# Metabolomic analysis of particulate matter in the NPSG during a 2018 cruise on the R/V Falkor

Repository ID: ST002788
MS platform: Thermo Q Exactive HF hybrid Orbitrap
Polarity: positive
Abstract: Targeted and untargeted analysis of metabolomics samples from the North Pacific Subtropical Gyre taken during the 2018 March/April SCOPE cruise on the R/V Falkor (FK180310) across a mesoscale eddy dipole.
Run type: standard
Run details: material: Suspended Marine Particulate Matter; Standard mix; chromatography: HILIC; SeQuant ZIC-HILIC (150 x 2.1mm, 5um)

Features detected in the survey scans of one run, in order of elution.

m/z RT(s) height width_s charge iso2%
136.087 1104 2.9e4 10 - -
352.197 1104 2.8e4 14 - -
122.547 1104 3.5e4 17 - -
114.055 1104 3.4e4 19 - -
178.986 1104 3.3e4 6 - -
83.086 1105 3.5e4 40 - -
104.082 1105 3.4e4 48 - -
119.126 1106 3.0e4 10 - -
210.058 1106 3.0e4 16 - -
285.030 1108 2.8e4 38 - -
144.031 1108 2.6e4 14 - -
149.133 1109 3.0e4 21 - -
149.082 1109 2.9e4 6 - -
227.201 1109 2.6e4 9 - -
241.107 1110 3.6e4 10 - -
90.055 1110 3.1e4 10 - -
259.118 1110 2.8e4 10 - -
227.267 1111 2.6e4 5 - -
454.961 1112 2.8e4 14 - -
523.896 1113 3.7e4 27 - -
289.984 1113 3.3e4 10 - -
98.097 1113 3.3e4 25 - -
217.089 1113 3.3e4 7 - -
225.149 1114 2.7e4 4 - -
102.055 1115 2.8e4 52 - -
145.934 1116 3.3e4 22 - -
269.175 1116 2.7e4 8 - -
160.097 1116 4.2e4 229 - -
437.997 1116 3.8e4 31 - -
98.069 1116 2.9e4 30 - -
229.107 1116 2.8e4 6 - -
143.070 1117 4.8e4 183 - -
85.051 1117 3.1e4 27 - -
122.968 1118 3.8e4 20 - -
151.097 1118 3.0e4 14 - -
296.259 1118 2.8e4 9 - -
320.170 1118 2.8e4 15 - -
139.988 1119 2.7e4 9 - -
98.097 1120 2.7e4 28 - -
126.103 1120 2.7e4 12 - -
168.102 1121 3.0e4 54 - -
239.164 1121 3.0e4 36 - -
240.986 1121 2.6e4 25 - -
186.944 1121 2.6e4 14 - -
234.185 1122 4.2e4 10 - -
84.064 1122 3.5e4 46 - -
139.087 1122 2.9e4 29 - -
121.065 1124 4.3e4 96 - -
163.133 1125 4.3e4 257 - -
153.127 1125 3.5e4 32 - -
144.031 1125 2.8e4 7 - -
172.097 1126 3.7e4 72 - -
136.112 1126 3.3e4 36 - -
172.153 1127 3.5e4 40 - -
128.107 1127 3.5e4 35 - -
398.968 1127 2.9e4 5 - -
163.112 1127 4.2e4 84 - -
122.689 1127 3.0e4 14 - -
281.267 1127 2.7e4 15 - -
649.883 1127 2.7e4 7 - -
289.984 1128 3.0e4 12 - -
159.030 1128 2.8e4 21 - -
115.095 1129 5.0e4 439 - -
228.123 1129 3.3e4 22 - -
143.067 1129 3.1e4 25 - -
647.883 1129 3.0e4 21 - -
225.148 1129 2.9e4 13 - -
220.118 1130 2.7e4 6 - -
169.134 1130 2.6e4 24 - -
161.013 1131 3.1e4 14 - -
152.107 1131 3.0e4 22 - -
648.886 1132 3.2e4 10 - -
165.127 1132 3.0e4 19 - -
71.030 1133 3.9e4 112 - -
222.953 1133 2.7e4 8 - -
123.394 1137 2.7e4 17 - -
72.045 1138 3.6e4 118 - -
376.233 1139 3.3e4 134 - -
136.000 1139 2.8e4 8 - -
151.097 1140 3.2e4 13 - -
145.934 1140 2.9e4 38 - -
137.056 1142 3.9e4 60 - -
169.134 1142 2.8e4 8 - -
285.030 1142 2.7e4 9 - -
90.055 1144 3.2e4 29 - -
83.086 1144 3.2e4 64 - -
244.154 1145 3.6e4 50 - -
253.180 1145 3.3e4 12 - -
277.199 1146 5.4e4 13 - -
290.269 1146 4.2e4 334 - -
137.132 1146 3.2e4 7 - -
122.060 1146 3.1e4 10 - -
302.196 1146 3.1e4 5 - -
178.123 1146 2.9e4 59 - -
239.164 1146 2.8e4 7 - -
108.081 1146 2.7e4 18 - -
140.082 1147 1.1e5 7 - -
123.117 1147 1.1e5 224 - -
115.087 1147 1.1e5 4 - -
256.264 1147 9.1e4 17 - -
